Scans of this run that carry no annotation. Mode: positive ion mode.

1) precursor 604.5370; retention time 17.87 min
peakList:
  149.084: 12
  163.100: 9
  247.197: 31
  248.187: 11
  263.204: 9
  265.203: 100
  266.215: 29
  319.236: 14
  321.239: 15
  339.212: 29
  340.233: 13
  341.292: 10
  529.407: 15
  530.544: 12

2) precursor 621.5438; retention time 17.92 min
peakList:
  247.238: 4
  265.182: 16
  283.094: 7
  321.190: 4
  339.176: 32
  511.472: 7
  529.417: 68
  547.370: 18
  585.498: 7
  603.443: 100

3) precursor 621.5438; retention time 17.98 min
peakList:
  247.312: 8
  265.208: 9
  283.154: 4
  337.235: 5
  339.223: 30
  511.700: 5
  529.418: 71
  547.347: 22
  585.490: 6
  603.462: 100

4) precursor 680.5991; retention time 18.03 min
peakList:
  568.528: 4
  582.605: 11
  583.643: 13
  596.457: 7
  602.479: 10
  624.575: 5
  662.532: 100

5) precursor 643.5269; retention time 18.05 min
peakList:
  303.158: 9
  305.178: 17
  337.387: 9
  339.252: 42
  341.245: 11
  359.307: 50
  361.205: 100
  384.244: 5
  578.574: 32
  579.611: 13
  606.382: 5
  607.366: 8
  624.537: 19
  625.496: 16

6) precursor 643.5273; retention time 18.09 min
peakList:
  303.142: 11
  305.133: 23
  339.264: 39
  341.296: 10
  359.190: 50
  361.178: 100
  363.378: 8
  369.150: 6
  578.587: 20
  579.561: 10
  606.364: 10
  607.500: 7
  624.523: 13
  625.426: 18

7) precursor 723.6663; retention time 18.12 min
peakList:
  423.329: 48
  424.306: 68
  426.322: 24
  443.443: 12
  449.310: 21
  450.345: 19
  452.313: 12
  576.594: 21
  603.649: 13
  604.529: 100
  621.532: 11
  660.571: 24
  678.569: 14
  705.627: 18

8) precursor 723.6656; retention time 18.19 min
peakList:
  423.301: 65
  424.267: 46
  425.220: 31
  426.368: 21
  449.377: 39
  450.426: 50
  576.350: 28
  578.557: 16
  603.528: 26
  604.514: 100
  660.554: 57
  678.549: 53
  705.464: 22
  706.191: 27

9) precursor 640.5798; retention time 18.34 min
peakList:
  283.350: 20
  341.301: 21
  367.252: 5
  604.490: 7
  621.825: 4
  622.497: 100
  623.396: 5

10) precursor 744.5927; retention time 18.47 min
peakList:
  447.390: 13
  449.344: 23
  451.366: 5
  461.242: 6
  471.301: 9
  489.390: 5
  571.467: 15
  573.507: 19
  583.501: 8
  597.511: 20
  599.420: 5
  603.418: 16
  709.440: 15
  727.456: 100

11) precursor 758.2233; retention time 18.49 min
peakList:
  221.041: 4
  248.937: 5
  264.991: 6
  281.022: 100
  340.981: 19
  354.975: 9
  414.941: 8
  428.979: 25
  502.854: 39
  740.486: 21

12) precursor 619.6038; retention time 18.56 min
peakList:
  251.291: 10
  264.293: 29
  265.177: 22
  266.254: 7
  280.194: 11
  337.251: 8
  341.326: 8
  355.370: 10
  363.190: 11
  509.508: 9
  527.487: 28
  545.470: 30
  600.788: 22
  601.586: 100

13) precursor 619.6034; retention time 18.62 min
peakList:
  251.303: 5
  263.267: 8
  265.315: 23
  266.317: 6
  279.155: 10
  280.246: 8
  281.278: 11
  335.216: 10
  339.303: 9
  363.267: 14
  527.622: 21
  545.414: 21
  600.472: 9
  601.478: 100

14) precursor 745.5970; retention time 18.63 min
peakList:
  313.267: 7
  447.334: 10
  449.416: 9
  450.240: 13
  489.389: 47
  563.509: 18
  573.512: 19
  574.532: 69
  598.448: 22
  604.589: 11
  671.516: 10
  710.373: 11
  727.537: 21
  728.476: 100

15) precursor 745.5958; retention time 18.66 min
peakList:
  407.219: 13
  448.319: 12
  449.386: 15
  489.405: 47
  563.543: 12
  572.448: 13
  573.294: 51
  574.459: 86
  598.332: 13
  600.436: 11
  604.536: 15
  710.566: 10
  727.789: 10
  728.475: 100

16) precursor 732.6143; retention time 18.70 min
peakList:
  435.292: 24
  437.285: 10
  461.303: 10
  463.294: 27
  571.402: 36
  599.372: 16
  697.450: 10
  715.487: 100

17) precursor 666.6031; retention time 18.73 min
peakList:
  235.147: 5
  311.363: 28
  366.909: 6
  385.229: 4
  393.139: 5
  568.510: 5
  617.502: 4
  630.947: 6
  648.605: 100

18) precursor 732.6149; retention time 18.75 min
peakList:
  435.301: 22
  437.297: 13
  461.286: 9
  463.288: 26
  571.389: 40
  599.438: 16
  697.463: 11
  715.469: 100

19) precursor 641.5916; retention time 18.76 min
peakList:
  303.226: 13
  311.281: 22
  337.273: 17
  345.680: 11
  354.783: 14
  359.234: 44
  369.720: 22
  387.311: 13
  466.275: 23
  549.674: 14
  567.430: 30
  572.727: 18
  623.589: 100
  624.779: 12

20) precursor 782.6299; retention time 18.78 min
peakList:
  293.177: 13
  311.192: 21
  437.269: 100
  461.290: 26
  463.266: 44
  485.315: 13
  487.312: 13
  489.348: 14
  511.323: 14
  595.399: 18
  597.348: 15
  621.421: 31
  747.475: 14
  765.509: 99

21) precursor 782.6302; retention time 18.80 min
peakList:
  293.213: 16
  311.190: 22
  437.284: 100
  461.276: 22
  463.262: 36
  485.260: 10
  487.323: 15
  489.322: 15
  511.262: 18
  595.365: 17
  597.411: 14
  621.343: 30
  747.442: 12
  765.487: 95

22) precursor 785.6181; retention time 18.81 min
peakList:
  437.356: 20
  438.213: 39
  439.398: 16
  463.512: 23
  489.348: 16
  501.319: 15
  503.471: 31
  505.494: 12
  509.320: 13
  529.319: 100
  597.536: 24
  645.377: 26
  767.621: 83
  768.614: 42

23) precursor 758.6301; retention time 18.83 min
peakList:
  280.993: 12
  412.324: 4
  461.300: 18
  463.302: 34
  502.877: 5
  597.411: 51
  723.464: 12
  740.736: 8
  741.490: 100

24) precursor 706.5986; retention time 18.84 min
peakList:
  409.259: 44
  411.275: 20
  433.349: 7
  435.295: 28
  437.404: 13
  461.306: 12
  463.321: 100
  465.348: 22
  489.294: 7
  519.328: 18
  545.377: 73
  573.419: 34
  671.457: 21
  689.431: 75

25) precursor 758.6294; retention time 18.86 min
peakList:
  281.022: 7
  412.307: 4
  461.288: 18
  463.316: 29
  597.382: 45
  723.466: 11
  741.469: 100

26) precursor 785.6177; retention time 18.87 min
peakList:
  438.266: 65
  439.366: 43
  461.280: 14
  465.390: 14
  487.468: 14
  489.314: 17
  503.472: 21
  528.364: 17
  529.222: 100
  597.379: 33
  623.403: 25
  645.379: 15
  767.490: 68
  768.432: 62

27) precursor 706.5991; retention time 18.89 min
peakList:
  261.159: 8
  409.273: 42
  411.258: 24
  435.279: 31
  437.296: 15
  461.306: 10
  463.319: 100
  465.340: 26
  489.334: 10
  519.359: 25
  545.379: 68
  573.432: 31
  671.508: 23
  689.421: 69

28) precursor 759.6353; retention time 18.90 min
peakList:
  281.008: 5
  461.294: 20
  462.317: 6
  463.304: 35
  464.289: 11
  597.405: 45
  598.455: 20
  723.441: 12
  724.516: 6
  741.505: 100
  742.539: 49

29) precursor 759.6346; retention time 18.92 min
peakList:
  261.206: 4
  281.059: 4
  461.285: 22
  462.345: 8
  463.306: 37
  464.302: 15
  597.402: 50
  598.416: 26
  723.532: 11
  724.543: 8
  741.493: 100
  742.490: 70

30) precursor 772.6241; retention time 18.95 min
peakList:
  197.137: 62
  489.408: 59
  490.548: 34
  515.314: 93
  516.390: 62
  577.626: 13
  598.623: 13
  599.517: 48
  600.497: 100
  601.585: 40
  727.477: 20
  737.472: 10
  754.416: 30
  755.483: 48

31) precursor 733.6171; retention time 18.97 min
peakList:
  435.285: 25
  436.308: 13
  437.319: 22
  438.311: 10
  461.315: 13
  463.311: 31
  464.308: 18
  571.473: 38
  572.402: 33
  599.412: 11
  600.388: 10
  698.472: 11
  715.528: 84
  716.496: 100

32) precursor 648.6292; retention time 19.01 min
peakList:
  199.047: 14
  282.327: 14
  307.364: 5
  312.137: 11
  328.182: 5
  337.273: 5
  347.408: 10
  348.316: 15
  361.310: 16
  366.273: 6
  442.278: 35
  564.182: 5
  592.581: 29
  630.523: 100

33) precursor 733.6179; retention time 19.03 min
peakList:
  435.292: 21
  436.330: 13
  437.348: 23
  438.306: 11
  461.303: 15
  463.324: 29
  464.342: 19
  571.477: 36
  572.409: 33
  599.390: 12
  600.462: 11
  698.441: 13
  715.543: 83
  716.500: 100

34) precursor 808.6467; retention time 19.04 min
peakList:
  201.119: 4
  293.195: 9
  311.208: 11
  337.190: 5
  463.278: 100
  487.291: 9
  489.418: 8
  511.266: 12
  534.332: 5
  569.436: 5
  621.454: 5
  647.388: 18
  773.555: 7
  791.504: 52

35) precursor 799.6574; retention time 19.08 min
peakList:
  445.384: 29
  461.426: 36
  463.451: 28
  471.398: 18
  515.417: 20
  517.402: 31
  519.518: 30
  542.368: 31
  543.376: 100
  545.474: 28
  599.468: 21
  645.525: 74
  781.615: 55
  782.387: 19

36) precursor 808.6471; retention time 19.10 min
peakList:
  293.176: 10
  311.208: 14
  337.216: 5
  463.289: 100
  487.345: 11
  489.324: 8
  511.297: 14
  534.372: 6
  543.288: 5
  567.402: 5
  621.392: 5
  647.348: 17
  773.527: 7
  791.510: 50

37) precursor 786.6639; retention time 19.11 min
peakList:
  463.300: 14
  464.335: 22
  487.374: 7
  488.277: 10
  489.296: 8
  490.329: 11
  492.406: 7
  596.384: 10
  597.396: 10
  598.374: 29
  624.425: 12
  750.439: 11
  768.517: 100
  769.598: 13

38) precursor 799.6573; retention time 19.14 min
peakList:
  443.308: 27
  445.414: 16
  461.357: 46
  463.512: 23
  471.509: 52
  515.396: 21
  517.336: 53
  519.406: 67
  543.372: 100
  576.520: 18
  599.575: 42
  601.579: 25
  645.558: 33
  781.657: 66

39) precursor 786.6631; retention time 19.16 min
peakList:
  463.306: 17
  464.277: 25
  487.284: 6
  488.337: 10
  489.343: 8
  490.311: 16
  596.373: 6
  597.452: 12
  598.398: 29
  599.423: 6
  624.449: 11
  750.556: 11
  768.504: 100
  769.615: 14

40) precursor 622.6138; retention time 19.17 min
peakList:
  154.139: 11
  201.182: 7
  296.727: 5
  337.413: 15
  351.661: 17
  352.411: 13
  365.273: 5
  563.273: 7
  580.455: 7
  604.466: 100

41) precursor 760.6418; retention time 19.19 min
peakList:
  438.293: 5
  461.339: 8
  462.346: 12
  463.341: 13
  464.312: 20
  572.384: 7
  597.431: 7
  598.399: 28
  724.486: 11
  742.456: 100
  743.046: 6
  743.558: 7

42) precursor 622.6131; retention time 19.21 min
peakList:
  179.146: 12
  210.182: 5
  221.000: 5
  245.222: 12
  248.273: 6
  336.273: 6
  338.091: 6
  351.405: 12
  354.194: 40
  364.273: 6
  448.273: 5
  530.372: 39
  548.560: 25
  604.391: 100

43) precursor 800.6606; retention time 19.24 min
peakList:
  461.493: 28
  479.551: 16
  513.271: 15
  516.427: 19
  517.418: 26
  519.828: 16
  531.627: 14
  543.270: 21
  544.432: 100
  545.087: 15
  600.368: 15
  646.424: 38
  781.854: 20
  782.630: 35

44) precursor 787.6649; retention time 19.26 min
peakList:
  184.130: 19
  351.221: 15
  459.265: 33
  464.287: 28
  465.298: 19
  507.434: 16
  531.306: 35
  533.369: 44
  598.548: 13
  599.504: 30
  617.562: 18
  621.423: 21
  643.497: 52
  769.505: 100

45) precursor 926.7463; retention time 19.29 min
peakList:
  595.615: 11
  597.466: 10
  605.491: 10
  613.529: 10
  643.441: 12
  644.357: 27
  646.740: 13
  670.524: 22
  873.459: 22
  875.712: 84
  891.333: 42
  892.662: 10
  908.651: 100
  909.676: 93

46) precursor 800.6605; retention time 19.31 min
peakList:
  331.273: 23
  445.539: 28
  461.222: 24
  517.256: 19
  518.333: 22
  543.740: 44
  544.325: 100
  572.453: 24
  600.510: 55
  604.810: 29
  623.775: 17
  645.372: 24
  646.381: 73
  782.720: 55

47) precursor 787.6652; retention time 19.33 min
peakList:
  459.382: 57
  464.429: 32
  485.346: 24
  507.483: 22
  531.377: 46
  533.438: 48
  559.351: 29
  599.597: 23
  617.496: 42
  621.443: 28
  643.527: 64
  645.514: 23
  769.392: 100
  770.716: 30

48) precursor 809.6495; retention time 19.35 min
peakList:
  293.191: 10
  311.171: 16
  463.311: 100
  464.322: 10
  487.291: 15
  489.350: 8
  511.346: 11
  541.327: 8
  567.336: 8
  595.377: 8
  621.400: 11
  647.378: 13
  791.520: 62
  792.613: 9

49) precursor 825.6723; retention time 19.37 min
peakList:
  471.522: 36
  489.450: 38
  515.484: 26
  543.212: 62
  545.548: 46
  551.454: 64
  568.372: 27
  569.475: 100
  571.504: 72
  597.459: 90
  599.531: 37
  766.310: 35
  807.643: 80
  808.410: 47

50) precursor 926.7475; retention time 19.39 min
peakList:
  349.252: 12
  599.494: 13
  601.328: 13
  644.362: 13
  669.426: 28
  670.464: 30
  758.584: 23
  837.594: 15
  873.563: 27
  875.719: 57
  891.610: 37
  907.622: 17
  908.676: 100
  909.733: 60

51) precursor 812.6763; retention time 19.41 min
peakList:
  464.303: 9
  514.291: 12
  516.374: 8
  517.344: 8
  518.339: 12
  555.365: 15
  570.413: 11
  596.394: 22
  597.419: 8
  598.350: 8
  650.450: 13
  776.468: 12
  794.541: 100
  795.545: 19

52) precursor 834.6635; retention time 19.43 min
peakList:
  261.138: 53
  477.455: 13
  537.314: 29
  555.413: 20
  578.411: 25
  579.162: 70
  599.505: 24
  654.521: 87
  672.632: 80
  749.818: 13
  777.710: 65
  793.127: 25
  816.656: 100
  830.364: 12

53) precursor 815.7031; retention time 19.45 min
peakList:
  184.088: 100
  197.042: 11
  797.495: 27

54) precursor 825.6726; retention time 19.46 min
peakList:
  317.315: 14
  471.527: 14
  527.607: 16
  543.475: 53
  545.474: 17
  551.524: 17
  569.448: 50
  571.435: 66
  597.487: 100
  599.449: 41
  615.599: 15
  713.647: 13
  807.522: 66
  808.500: 25

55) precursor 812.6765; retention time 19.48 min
peakList:
  514.370: 12
  516.296: 10
  517.339: 7
  518.361: 11
  555.383: 9
  570.391: 14
  595.458: 6
  596.430: 22
  597.419: 9
  598.428: 9
  650.458: 8
  776.537: 12
  794.548: 100
  795.664: 19

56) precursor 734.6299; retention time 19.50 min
peakList:
  435.277: 5
  437.247: 41
  463.265: 74
  465.299: 6
  573.357: 100
  601.435: 6
  699.599: 9
  717.437: 52

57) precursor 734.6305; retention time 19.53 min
peakList:
  435.268: 5
  437.279: 42
  463.310: 65
  465.262: 6
  573.397: 100
  601.469: 6
  699.512: 10
  717.435: 53

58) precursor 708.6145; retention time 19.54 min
peakList:
  263.157: 9
  409.238: 7
  411.286: 100
  435.264: 43
  437.309: 34
  463.296: 77
  465.340: 11
  491.369: 11
  519.333: 10
  547.378: 96
  575.414: 39
  691.318: 17

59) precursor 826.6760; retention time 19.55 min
peakList:
  339.241: 21
  499.226: 15
  516.468: 18
  544.496: 31
  546.701: 15
  552.559: 15
  570.475: 68
  571.401: 43
  572.480: 41
  597.356: 45
  598.474: 59
  807.531: 28
  808.498: 100
  811.661: 18

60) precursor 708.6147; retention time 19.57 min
peakList:
  263.154: 11
  409.235: 6
  411.264: 100
  435.268: 49
  437.287: 33
  463.316: 79
  465.308: 12
  491.352: 10
  519.352: 11
  547.385: 98
  575.391: 39
  691.373: 20

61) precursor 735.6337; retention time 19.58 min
peakList:
  435.311: 5
  437.297: 45
  438.287: 21
  463.325: 78
  464.306: 41
  465.331: 7
  573.428: 100
  574.424: 75
  601.481: 5
  602.535: 4
  699.532: 7
  700.516: 9
  717.494: 44
  718.521: 46

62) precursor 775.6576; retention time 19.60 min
peakList:
  269.182: 5
  381.459: 18
  425.308: 12
  463.495: 15
  503.583: 16
  517.442: 17
  519.330: 99
  533.360: 100
  599.133: 12
  609.598: 11
  631.316: 31
  645.451: 20
  649.496: 16
  740.229: 9

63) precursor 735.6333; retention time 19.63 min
peakList:
  435.296: 5
  437.329: 48
  438.295: 22
  463.339: 82
  464.344: 41
  465.355: 7
  573.454: 100
  574.446: 70
  601.485: 7
  602.521: 5
  699.505: 8
  700.516: 9
  717.500: 41
  718.488: 46

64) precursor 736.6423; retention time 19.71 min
peakList:
  437.296: 25
  438.283: 36
  439.310: 10
  463.363: 32
  464.336: 56
  465.318: 16
  466.363: 7
  573.448: 25
  574.442: 100
  575.418: 30
  602.466: 7
  700.471: 12
  718.417: 56
  719.355: 27

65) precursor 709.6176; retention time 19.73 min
peakList:
  263.166: 11
  411.296: 93
  412.307: 83
  435.294: 42
  436.333: 48
  437.306: 23
  438.293: 23
  463.305: 53
  464.331: 68
  547.385: 51
  548.397: 100
  575.483: 24
  576.466: 54
  692.373: 24

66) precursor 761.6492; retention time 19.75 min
peakList:
  461.272: 5
  463.323: 53
  464.293: 12
  465.343: 8
  599.457: 51
  600.468: 20
  725.553: 8
  726.507: 4
  743.529: 100
  744.498: 48

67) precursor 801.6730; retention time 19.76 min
peakList:
  263.160: 16
  463.506: 16
  471.519: 100
  473.464: 17
  489.457: 73
  517.476: 50
  519.521: 18
  521.364: 45
  544.355: 22
  545.450: 78
  547.673: 31
  575.360: 26
  601.631: 17
  783.870: 49

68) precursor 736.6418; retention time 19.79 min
peakList:
  437.288: 21
  438.278: 32
  439.313: 13
  463.307: 36
  464.305: 56
  465.336: 21
  466.350: 9
  573.463: 24
  574.413: 100
  575.387: 41
  602.418: 9
  700.513: 12
  718.445: 66
  719.498: 29

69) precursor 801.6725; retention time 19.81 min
peakList:
  463.399: 36
  471.451: 65
  489.459: 68
  491.474: 18
  501.462: 20
  517.535: 16
  521.366: 43
  527.418: 19
  545.421: 100
  547.091: 12
  547.643: 16
  573.523: 24
  575.454: 30
  709.464: 11

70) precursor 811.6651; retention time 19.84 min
peakList:
  311.205: 15
  465.339: 74
  489.341: 21
  513.326: 13
  517.321: 12
  543.369: 11
  569.420: 19
  571.414: 12
  595.384: 14
  597.427: 12
  649.421: 11
  775.483: 12
  793.488: 100
  794.547: 16

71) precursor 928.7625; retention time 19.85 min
peakList:
  587.719: 5
  599.595: 10
  611.598: 4
  613.693: 8
  629.699: 8
  742.966: 5
  765.545: 5
  865.648: 18
  875.783: 26
  877.636: 100
  883.229: 7
  893.620: 26
  910.519: 27
  911.369: 14

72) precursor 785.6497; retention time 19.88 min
peakList:
  293.202: 15
  311.188: 19
  439.300: 100
  440.288: 9
  463.327: 5
  511.298: 14
  623.392: 16
  767.509: 28
  768.564: 6

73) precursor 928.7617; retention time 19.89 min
peakList:
  575.549: 18
  583.415: 19
  599.409: 12
  607.541: 12
  671.548: 22
  672.449: 15
  793.812: 12
  859.629: 14
  875.832: 32
  877.694: 100
  893.660: 26
  894.816: 11
  910.839: 47
  911.719: 29

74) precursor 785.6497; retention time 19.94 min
peakList:
  293.217: 12
  311.182: 20
  439.290: 100
  440.276: 7
  511.314: 14
  623.422: 14
  767.461: 25
  768.484: 4

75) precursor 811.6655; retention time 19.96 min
peakList:
  293.204: 11
  311.213: 20
  465.306: 100
  489.337: 20
  511.309: 12
  543.374: 15
  545.327: 9
  569.388: 14
  597.428: 10
  623.422: 10
  649.432: 13
  775.567: 11
  793.516: 81
  794.532: 13

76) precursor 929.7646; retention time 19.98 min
peakList:
  332.137: 14
  383.272: 21
  589.592: 17
  594.189: 26
  600.734: 21
  629.776: 20
  631.505: 32
  649.551: 55
  878.765: 100
  894.572: 39
  895.091: 24
  897.820: 20
  911.601: 88
  912.315: 16

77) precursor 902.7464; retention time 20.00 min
peakList:
  274.233: 15
  374.351: 27
  548.496: 34
  574.772: 16
  597.782: 17
  619.495: 12
  621.512: 14
  622.652: 67
  646.232: 27
  732.591: 13
  750.593: 14
  815.502: 16
  846.311: 16
  884.701: 100

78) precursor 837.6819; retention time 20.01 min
peakList:
  491.348: 17
  492.437: 16
  540.421: 14
  542.368: 12
  544.410: 12
  569.590: 11
  570.432: 21
  572.472: 13
  581.381: 10
  595.381: 11
  596.430: 23
  598.370: 22
  802.607: 16
  820.560: 100

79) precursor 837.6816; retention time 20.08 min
peakList:
  311.225: 10
  337.209: 10
  491.346: 18
  492.298: 33
  540.393: 12
  569.428: 14
  570.426: 21
  571.529: 16
  572.487: 16
  596.496: 20
  597.460: 10
  598.385: 18
  802.547: 15
  820.526: 100

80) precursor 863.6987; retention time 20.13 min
peakList:
  337.198: 9
  517.379: 11
  518.354: 16
  566.375: 12
  567.425: 10
  568.371: 11
  569.411: 13
  570.405: 17
  595.442: 12
  596.397: 26
  597.443: 18
  598.413: 32
  828.579: 12
  846.527: 100

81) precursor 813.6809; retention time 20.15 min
peakList:
  466.372: 9
  467.342: 6
  515.340: 18
  517.335: 20
  519.362: 10
  569.417: 6
  571.398: 12
  595.424: 7
  597.433: 44
  598.497: 10
  599.448: 5
  777.496: 10
  795.535: 100
  796.574: 20

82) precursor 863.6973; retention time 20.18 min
peakList:
  337.270: 15
  517.378: 14
  518.374: 15
  566.363: 11
  567.374: 10
  568.380: 11
  570.375: 16
  595.456: 16
  596.432: 27
  597.446: 21
  598.435: 29
  828.615: 12
  845.589: 19
  846.564: 100

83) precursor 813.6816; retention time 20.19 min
peakList:
  466.377: 7
  515.345: 17
  517.321: 21
  519.351: 11
  543.358: 6
  569.403: 6
  571.431: 13
  595.401: 7
  597.399: 47
  599.448: 6
  777.508: 10
  795.479: 100
  796.027: 8
  796.586: 10

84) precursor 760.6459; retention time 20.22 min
peakList:
  287.193: 8
  439.257: 29
  461.359: 7
  463.283: 35
  465.341: 16
  487.341: 8
  489.318: 17
  519.324: 9
  571.459: 6
  573.398: 37
  575.429: 6
  599.433: 38
  725.515: 11
  743.488: 100

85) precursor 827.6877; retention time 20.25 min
peakList:
  471.527: 24
  491.353: 24
  497.499: 39
  515.446: 41
  517.382: 13
  545.373: 24
  547.493: 60
  570.148: 21
  571.420: 100
  573.552: 45
  575.482: 16
  599.518: 57
  601.610: 15
  809.656: 62

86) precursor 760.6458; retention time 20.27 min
peakList:
  287.182: 15
  439.309: 47
  461.319: 7
  463.294: 34
  465.353: 14
  487.295: 15
  489.290: 17
  519.337: 11
  545.379: 8
  573.402: 52
  575.411: 10
  599.420: 39
  725.505: 12
  743.473: 100

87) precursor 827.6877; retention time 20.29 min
peakList:
  313.204: 11
  471.482: 20
  491.471: 10
  497.523: 19
  515.493: 21
  545.469: 18
  547.419: 28
  571.422: 100
  573.412: 28
  575.501: 15
  599.497: 52
  601.456: 11
  729.493: 9
  809.618: 38

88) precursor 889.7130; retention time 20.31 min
peakList:
  337.224: 11
  543.346: 15
  544.403: 19
  570.424: 12
  593.384: 13
  594.335: 10
  595.401: 22
  596.416: 27
  609.439: 11
  635.485: 10
  648.420: 11
  854.623: 11
  871.574: 14
  872.604: 100

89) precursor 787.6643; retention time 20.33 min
peakList:
  465.341: 11
  489.319: 29
  491.360: 13
  517.327: 6
  519.411: 5
  545.433: 9
  571.422: 13
  597.392: 7
  599.422: 50
  600.430: 8
  625.448: 7
  751.540: 11
  769.475: 100
  770.406: 23

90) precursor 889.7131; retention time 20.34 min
peakList:
  337.176: 12
  543.297: 22
  544.450: 19
  569.445: 11
  570.433: 12
  592.272: 10
  594.412: 14
  595.413: 27
  596.416: 29
  609.498: 11
  648.422: 10
  854.643: 10
  871.465: 12
  872.544: 100

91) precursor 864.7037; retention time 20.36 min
peakList:
  337.175: 7
  338.201: 5
  518.355: 10
  519.320: 7
  567.352: 18
  569.348: 22
  570.403: 4
  571.424: 13
  595.378: 14
  596.418: 5
  597.438: 22
  599.461: 7
  829.621: 9
  847.571: 100

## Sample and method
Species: Mus musculus
Acquired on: LTQ-FT Thermo Scientific
Material: hepatocyte lipid droplets
Treatment: fasted, normal chow diet
Method: phospholipid positive mode LC-MS, FT-ICR
Genotype: wild type
Study: MetaboLights MTBLS26 - GNPS Lipidomic analysis of lipid droplets from murine hepatocytes reveals distinct signatures for nutritional stress.
Accession: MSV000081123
